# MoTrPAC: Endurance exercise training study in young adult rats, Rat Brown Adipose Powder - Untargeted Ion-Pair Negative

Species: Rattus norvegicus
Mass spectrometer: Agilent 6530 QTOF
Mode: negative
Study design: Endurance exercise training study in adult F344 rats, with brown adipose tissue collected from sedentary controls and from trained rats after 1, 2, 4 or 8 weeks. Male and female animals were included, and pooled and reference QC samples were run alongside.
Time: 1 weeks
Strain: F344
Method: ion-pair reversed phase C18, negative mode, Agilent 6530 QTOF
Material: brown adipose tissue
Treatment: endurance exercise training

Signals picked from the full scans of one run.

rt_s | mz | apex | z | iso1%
98 | 298.001 | 3.7e3 | - | -
98 | 460.004 | 3.1e3 | - | -
98 | 422.970 | 2.3e3 | - | -
99 | 474.141 | 2.7e3 | - | -
99 | 383.098 | 2.7e3 | - | -
99 | 339.949 | 2.2e3 | - | -
100 | 481.987 | 2.8e3 | - | -
100 | 333.121 | 2.6e3 | - | -
100 | 337.956 | 2.6e3 | - | -
100 | 495.946 | 2.4e3 | - | -
100 | 477.974 | 2.3e3 | - | -
101 | 319.983 | 7.7e3 | - | -
101 | 401.986 | 4.0e3 | - | -
102 | 286.982 | 2.6e3 | - | -
103 | 243.063 | 4.8e3 | - | -
104 | 269.009 | 2.7e3 | - | -
105 | 211.002 | 4.8e3 | - | -
105 | 282.053 | 4.6e3 | - | -
105 | 193.023 | 3.2e3 | - | -
105 | 245.031 | 2.1e3 | - | -
106 | 311.045 | 4.4e3 | - | -
106 | 326.002 | 3.8e3 | - | -
106 | 565.993 | 2.8e3 | - | -
106 | 469.032 | 2.1e3 | - | -
106 | 227.086 | 2.1e3 | - | -
107 | 495.038 | 6.2e3 | 1 | 23
107 | 295.040 | 6.0e3 | - | -
107 | 312.050 | 5.0e3 | - | -
107 | 476.057 | 3.5e3 | - | -
107 | 584.067 | 2.5e3 | - | -
107 | 558.061 | 2.4e3 | - | -
107 | 655.020 | 2.1e3 | - | -
107 | 409.016 | 2.0e3 | - | -
108 | 328.107 | 9.7e3 | 1 | 19
108 | 324.006 | 7.2e3 | - | -
108 | 552.042 | 4.9e3 | 1 | 51
108 | 484.091 | 4.2e3 | - | -
108 | 263.985 | 4.1e3 | - | -
108 | 566.095 | 4.0e3 | - | -
108 | 571.020 | 3.5e3 | - | -
108 | 490.008 | 3.2e3 | - | -
108 | 483.083 | 3.2e3 | - | -
108 | 659.044 | 3.0e3 | - | -
108 | 641.071 | 2.9e3 | - | -
108 | 653.026 | 2.9e3 | - | -
108 | 321.074 | 2.6e3 | - | -
108 | 335.051 | 2.4e3 | - | -
108 | 660.047 | 2.1e3 | - | -
108 | 324.092 | 2.1e3 | - | -
109 | 395.063 | 1.0e4 | - | -
109 | 477.066 | 8.9e3 | 1 | 24
109 | 406.009 | 6.6e3 | 1 | 23
109 | 413.035 | 6.0e3 | - | -
109 | 233.022 | 5.1e3 | - | -
109 | 401.080 | 4.6e3 | - | -
109 | 577.041 | 4.3e3 | - | -
109 | 415.033 | 3.5e3 | - | -
109 | 635.053 | 3.1e3 | - | -
109 | 320.076 | 2.7e3 | - | -
109 | 648.099 | 2.4e3 | - | -
109 | 491.018 | 2.4e3 | - | -
109 | 486.012 | 2.4e3 | - | -
109 | 410.029 | 2.2e3 | - | -
109 | 371.027 | 2.1e3 | - | -
109 | 666.069 | 2.1e3 | 1 | 53
110 | 470.039 | 8.1e3 | 1 | 26
110 | 488.012 | 6.1e3 | - | -
110 | 559.069 | 5.0e3 | 1 | 36
110 | 394.053 | 4.6e3 | - | -
110 | 481.994 | 4.3e3 | - | -
110 | 570.016 | 4.2e3 | - | -
110 | 646.002 | 3.9e3 | - | -
110 | 546.024 | 3.8e3 | - | -
110 | 572.014 | 2.8e3 | - | -
110 | 483.989 | 2.7e3 | - | -
110 | 287.962 | 2.6e3 | - | -
110 | 568.014 | 2.3e3 | - | -
110 | 573.018 | 2.3e3 | - | -
110 | 552.954 | 2.3e3 | - | -
110 | 579.036 | 2.3e3 | - | -
111 | 563.998 | 4.2e3 | - | -
111 | 464.020 | 4.1e3 | - | -
111 | 453.028 | 2.1e3 | - | -
111 | 599.965 | 2.1e3 | - | -
111 | 634.043 | 2.0e3 | - | -
112 | 286.105 | 4.6e3 | - | -
112 | 663.978 | 2.3e3 | - | -
112 | 100.933 | 2.1e3 | - | -
113 | 628.028 | 2.6e3 | - | -
113 | 61.989 | 2.4e3 | - | -
113 | 564.991 | 2.0e3 | - | -
114 | 143.992 | 5.1e3 | - | -
114 | 146.966 | 3.0e3 | - | -
114 | 738.954 | 2.5e3 | - | -
114 | 457.997 | 2.4e3 | - | -
114 | 632.960 | 2.3e3 | - | -
114 | 410.939 | 2.2e3 | - | -
114 | 281.997 | 2.0e3 | - | -
115 | 374.993 | 9.2e3 | - | -
115 | 236.972 | 7.5e3 | - | -
115 | 545.016 | 5.3e3 | - | -
115 | 562.987 | 4.8e3 | - | -
115 | 394.962 | 3.7e3 | - | -
115 | 496.958 | 3.3e3 | - | -
115 | 387.028 | 3.2e3 | - | -
115 | 232.869 | 3.2e3 | - | -
115 | 627.019 | 2.5e3 | - | -
115 | 514.953 | 2.5e3 | - | -
115 | 703.001 | 2.5e3 | - | -
115 | 644.987 | 2.1e3 | - | -
115 | 636.977 | 2.1e3 | - | -
116 | 316.979 | 7.6e3 | 1 | 18
116 | 638.974 | 6.1e3 | 1 | 31
116 | 305.023 | 4.0e3 | - | -
116 | 720.975 | 3.1e3 | - | -
116 | 714.960 | 2.8e3 | - | -
116 | 494.941 | 2.5e3 | - | -
116 | 577.942 | 2.4e3 | - | -
117 | 480.985 | 9.5e3 | 1 | 30
117 | 556.971 | 9.1e3 | - | -
117 | 456.996 | 8.4e3 | - | -
117 | 558.968 | 4.9e3 | - | -
117 | 206.010 | 4.1e3 | - | -
117 | 592.935 | 3.2e3 | - | -
117 | 654.951 | 2.4e3 | - | -
117 | 627.015 | 2.4e3 | - | -
117 | 475.972 | 2.4e3 | - | -
117 | 614.985 | 2.3e3 | - | -
117 | 412.935 | 2.0e3 | - | -
118 | 539.000 | 6.9e3 | - | -
118 | 476.964 | 5.3e3 | - | -
118 | 496.967 | 3.0e3 | - | -
118 | 223.020 | 2.7e3 | - | -
118 | 578.963 | 2.4e3 | - | -
118 | 560.985 | 2.3e3 | - | -
118 | 796.961 | 2.1e3 | - | -
118 | 734.936 | 2.0e3 | - | -
119 | 398.982 | 9.8e3 | - | -
119 | 158.939 | 5.2e3 | - | -
119 | 621.001 | 4.0e3 | - | -
119 | 656.952 | 3.9e3 | - | -
119 | 576.943 | 3.2e3 | - | -
119 | 532.926 | 2.7e3 | - | -
119 | 632.954 | 2.7e3 | - | -
119 | 614.928 | 2.6e3 | - | -
119 | 658.947 | 2.5e3 | - | -
119 | 267.935 | 2.3e3 | - | -
119 | 593.948 | 2.0e3 | - | -
119 | 529.920 | 2.0e3 | - | -
120 | 732.932 | 3.0e3 | - | -
120 | 370.922 | 2.2e3 | - | -
120 | 432.946 | 2.2e3 | - | -
120 | 550.891 | 2.1e3 | - | -
120 | 511.949 | 2.0e3 | - | -
121 | 474.968 | 9.0e3 | - | -
121 | 498.980 | 4.0e3 | - | -
121 | 516.955 | 3.7e3 | - | -
121 | 434.952 | 3.5e3 | - | -
121 | 315.002 | 3.2e3 | - | -
121 | 321.018 | 3.0e3 | - | -
121 | 592.939 | 2.9e3 | - | -
121 | 435.963 | 2.4e3 | - | -
121 | 557.970 | 2.3e3 | - | -
121 | 374.928 | 2.1e3 | - | -
121 | 590.935 | 2.1e3 | - | -
122 | 397.003 | 6.0e3 | - | -
122 | 375.020 | 4.7e3 | - | -
122 | 250.973 | 4.6e3 | - | -
122 | 400.980 | 4.2e3 | - | -
122 | 598.956 | 2.6e3 | - | -
122 | 410.947 | 2.5e3 | - | -
122 | 580.976 | 2.4e3 | - | -
122 | 232.999 | 2.4e3 | - | -
122 | 282.026 | 2.0e3 | - | -
123 | 392.965 | 7.3e3 | - | -
123 | 135.031 | 7.1e3 | - | -
123 | 574.950 | 4.6e3 | - | -
123 | 416.974 | 3.9e3 | - | -
123 | 414.976 | 3.7e3 | - | -
123 | 296.900 | 3.2e3 | - | -
123 | 340.995 | 3.1e3 | - | -
123 | 334.974 | 3.0e3 | - | -
123 | 422.998 | 2.7e3 | - | -
123 | 293.020 | 2.4e3 | - | -
123 | 650.930 | 2.4e3 | - | -
123 | 674.936 | 2.2e3 | - | -
123 | 408.963 | 2.1e3 | - | -
123 | 396.876 | 2.1e3 | - | -
124 | 510.935 | 3.7e3 | - | -
124 | 332.975 | 3.7e3 | - | -
124 | 508.936 | 2.0e3 | - | -
125 | 318.976 | 3.6e3 | - | -
125 | 490.962 | 2.9e3 | - | -
125 | 256.094 | 2.8e3 | - | -
125 | 429.950 | 2.2e3 | - | -
126 | 504.999 | 2.8e3 | - | -
127 | 442.041 | 2.7e3 | - | -
128 | 420.058 | 4.0e3 | - | -
128 | 513.113 | 2.2e3 | - | -
129 | 338.056 | 6.2e3 | - | -
129 | 262.070 | 4.7e3 | - | -
129 | 356.029 | 3.1e3 | - | -
129 | 497.152 | 2.1e3 | - | -
130 | 491.132 | 4.9e3 | 1 | 40
130 | 415.148 | 4.3e3 | 1 | 35
130 | 467.047 | 3.5e3 | - | -
130 | 327.064 | 3.2e3 | - | -
130 | 458.103 | 2.0e3 | - | -
131 | 289.184 | 7.8e3 | - | -
131 | 409.129 | 7.6e3 | 1 | 27
131 | 189.097 | 5.8e3 | - | -
131 | 339.164 | 4.4e3 | - | -
131 | 427.102 | 4.3e3 | - | -
131 | 548.154 | 3.4e3 | - | -
131 | 457.180 | 2.8e3 | - | -
131 | 509.105 | 2.4e3 | - | -
131 | 701.232 | 2.4e3 | - | -
131 | 449.082 | 2.1e3 | - | -
131 | 437.168 | 2.0e3 | - | -
132 | 430.223 | 1.0e4 | - | -
132 | 530.191 | 7.6e3 | 1 | 30
132 | 498.175 | 7.1e3 | 1 | 34
132 | 360.133 | 5.3e3 | - | -
132 | 562.206 | 5.2e3 | 1 | 30
132 | 633.280 | 4.8e3 | 1 | 37
132 | 536.208 | 4.6e3 | - | -
132 | 639.298 | 4.1e3 | - | -
132 | 589.319 | 4.0e3 | - | -
132 | 601.273 | 3.6e3 | - | -
132 | 651.252 | 3.4e3 | 1 | 49
132 | 580.171 | 3.3e3 | - | -
132 | 451.166 | 2.9e3 | - | -
132 | 342.174 | 2.8e3 | - | -
132 | 620.122 | 2.4e3 | - | -
132 | 517.143 | 2.4e3 | - | -
132 | 473.062 | 2.4e3 | - | -
132 | 250.952 | 2.4e3 | - | -
132 | 361.141 | 2.3e3 | - | -
132 | 520.156 | 2.3e3 | - | -
132 | 492.239 | 2.2e3 | - | -
133 | 480.203 | 9.9e3 | 1 | 32
133 | 486.221 | 9.3e3 | 1 | 29
133 | 304.103 | 8.3e3 | - | -
133 | 436.242 | 8.3e3 | 1 | 20
133 | 448.196 | 6.1e3 | - | -
133 | 683.266 | 4.1e3 | - | -
133 | 733.245 | 3.3e3 | 1 | 37
133 | 405.105 | 3.2e3 | - | -
133 | 568.224 | 3.2e3 | - | -
133 | 586.184 | 2.9e3 | - | -
133 | 424.093 | 2.7e3 | - | -
133 | 689.282 | 2.7e3 | - | -
133 | 657.272 | 2.7e3 | - | -
133 | 638.094 | 2.4e3 | 1 | 56
133 | 519.122 | 2.4e3 | - | -
133 | 429.099 | 2.3e3 | - | -
133 | 502.189 | 2.2e3 | - | -
133 | 607.293 | 2.1e3 | - | -
134 | 354.083 | 4.1e3 | - | -
134 | 469.135 | 3.3e3 | - | -
134 | 392.153 | 3.0e3 | - | -
134 | 408.213 | 2.6e3 | - | -
134 | 598.137 | 2.3e3 | - | -
136 | 325.042 | 5.4e3 | - | -
136 | 398.063 | 2.6e3 | - | -
136 | 380.091 | 2.2e3 | - | -
137 | 236.003 | 2.9e3 | - | -
137 | 326.989 | 2.2e3 | - | -
138 | 381.009 | 4.1e3 | - | -
138 | 556.973 | 2.3e3 | - | -
139 | 599.142 | 2.8e3 | - | -
139 | 287.162 | 2.3e3 | - | -
139 | 628.045 | 2.2e3 | - | -
140 | 388.052 | 8.2e3 | - | -
140 | 390.050 | 3.4e3 | - | -
140 | 705.137 | 2.2e3 | - | -
140 | 542.132 | 2.2e3 | - | -
141 | 447.172 | 8.4e3 | - | -
141 | 594.230 | 7.8e3 | - | -
141 | 576.160 | 5.7e3 | 1 | 28
141 | 461.123 | 5.1e3 | 1 | 45
141 | 600.250 | 4.2e3 | - | -
141 | 424.141 | 3.1e3 | - | -
141 | 415.026 | 2.4e3 | - | -
141 | 625.131 | 2.4e3 | - | -
141 | 547.151 | 2.2e3 | - | -
141 | 677.340 | 2.1e3 | - | -
142 | 270.005 | 7.6e3 | - | -
142 | 612.202 | 7.4e3 | 1 | 35
142 | 215.064 | 6.3e3 | - | -
142 | 536.219 | 6.1e3 | - | -
142 | 435.037 | 5.5e3 | 1 | 34
142 | 308.046 | 4.7e3 | - | -
142 | 836.352 | 4.5e3 | 1 | 45
142 | 606.183 | 4.2e3 | - | -
142 | 689.294 | 3.9e3 | 1 | 38
142 | 524.264 | 3.6e3 | - | -
142 | 465.145 | 3.5e3 | - | -
142 | 659.285 | 3.2e3 | - | -
142 | 366.171 | 3.1e3 | - | -
142 | 218.111 | 2.7e3 | - | -
142 | 288.180 | 2.7e3 | - | -
142 | 547.192 | 2.5e3 | - | -
142 | 841.264 | 2.1e3 | - | -
142 | 295.204 | 2.0e3 | - | -
143 | 665.304 | 1.0e4 | 1 | 30
143 | 374.116 | 9.7e3 | 1 | 31
143 | 736.377 | 9.6e3 | 1 | 43
143 | 380.177 | 9.4e3 | - | -
143 | 454.216 | 9.0e3 | 1 | 30
143 | 683.275 | 8.3e3 | 1 | 36
143 | 742.396 | 7.8e3 | 1 | 37
143 | 136.107 | 7.0e3 | - | -
143 | 671.322 | 6.7e3 | 1 | 23
143 | 423.083 | 6.5e3 | 1 | 23
143 | 100.933 | 6.4e3 | - | -
143 | 760.368 | 5.6e3 | 1 | 34
143 | 114.934 | 5.5e3 | - | -
143 | 576.281 | 5.2e3 | - | -
143 | 432.032 | 5.2e3 | - | -
143 | 907.426 | 4.9e3 | 1 | 45
143 | 246.028 | 4.7e3 | - | -
143 | 677.255 | 4.1e3 | 1 | 36
143 | 299.138 | 4.0e3 | - | -
143 | 380.131 | 4.0e3 | - | -
143 | 605.287 | 3.9e3 | - | -
143 | 451.204 | 3.8e3 | - | -
143 | 901.404 | 3.8e3 | - | -
143 | 534.213 | 3.7e3 | - | -
143 | 173.962 | 3.6e3 | - | -
143 | 599.271 | 3.6e3 | - | -
143 | 371.188 | 3.5e3 | - | -
143 | 588.212 | 3.4e3 | - | -
143 | 594.136 | 3.4e3 | - | -
143 | 730.358 | 3.4e3 | - | -
143 | 446.194 | 3.3e3 | - | -
143 | 824.398 | 3.3e3 | - | -
143 | 442.156 | 3.1e3 | - | -
143 | 913.444 | 3.1e3 | - | -
143 | 434.136 | 3.0e3 | - | -
143 | 582.301 | 2.9e3 | - | -
143 | 410.082 | 2.9e3 | - | -
143 | 606.279 | 2.9e3 | - | -
143 | 538.217 | 2.7e3 | - | -
143 | 747.211 | 2.6e3 | - | -
143 | 591.125 | 2.6e3 | - | -
143 | 433.034 | 2.5e3 | - | -
143 | 714.245 | 2.5e3 | - | -
143 | 615.207 | 2.5e3 | - | -
143 | 898.277 | 2.4e3 | - | -
143 | 358.234 | 2.4e3 | - | -
143 | 1060.501 | 2.3e3 | - | -
143 | 681.272 | 2.2e3 | - | -
143 | 586.117 | 2.2e3 | - | -
143 | 842.370 | 2.2e3 | - | -
143 | 441.057 | 2.1e3 | - | -
143 | 438.047 | 2.1e3 | - | -
143 | 687.289 | 2.1e3 | - | -
143 | 441.257 | 2.1e3 | - | -
144 | 99.926 | 1.1e4 | - | -
144 | 754.349 | 1.0e4 | 1 | 42
144 | 306.050 | 8.8e3 | - | -
144 | 277.084 | 7.8e3 | - | -
144 | 595.338 | 7.8e3 | - | -
144 | 588.114 | 7.6e3 | 1 | 42
144 | 417.065 | 7.1e3 | - | -
144 | 310.151 | 7.0e3 | - | -
144 | 445.192 | 5.5e3 | - | -
144 | 558.162 | 5.1e3 | - | -
144 | 452.210 | 4.5e3 | - | -
144 | 889.453 | 4.5e3 | 1 | 47
144 | 741.191 | 4.4e3 | 1 | 49
144 | 368.077 | 4.4e3 | - | -
144 | 818.380 | 4.3e3 | 1 | 41
144 | 748.327 | 4.0e3 | - | -
144 | 527.194 | 3.7e3 | - | -
144 | 594.131 | 3.7e3 | - | -
144 | 895.471 | 3.7e3 | - | -
144 | 383.142 | 3.6e3 | - | -
144 | 765.279 | 3.4e3 | 1 | 56
144 | 317.102 | 3.3e3 | - | -
144 | 111.020 | 3.3e3 | - | -
144 | 748.414 | 3.2e3 | - | -
144 | 549.214 | 3.2e3 | - | -
144 | 723.219 | 3.2e3 | - | -
144 | 618.224 | 3.1e3 | - | -
144 | 179.056 | 3.1e3 | - | -
144 | 680.269 | 3.1e3 | - | -
144 | 453.202 | 3.1e3 | - | -
144 | 696.271 | 2.9e3 | - | -
144 | 989.428 | 2.8e3 | - | -
144 | 758.361 | 2.8e3 | 1 | 70
144 | 830.332 | 2.8e3 | - | -
144 | 505.209 | 2.7e3 | - | -
144 | 609.193 | 2.6e3 | - | -
144 | 812.361 | 2.6e3 | - | -
144 | 381.138 | 2.5e3 | - | -
144 | 847.285 | 2.4e3 | - | -
144 | 585.110 | 2.2e3 | - | -
144 | 626.151 | 2.1e3 | - | -
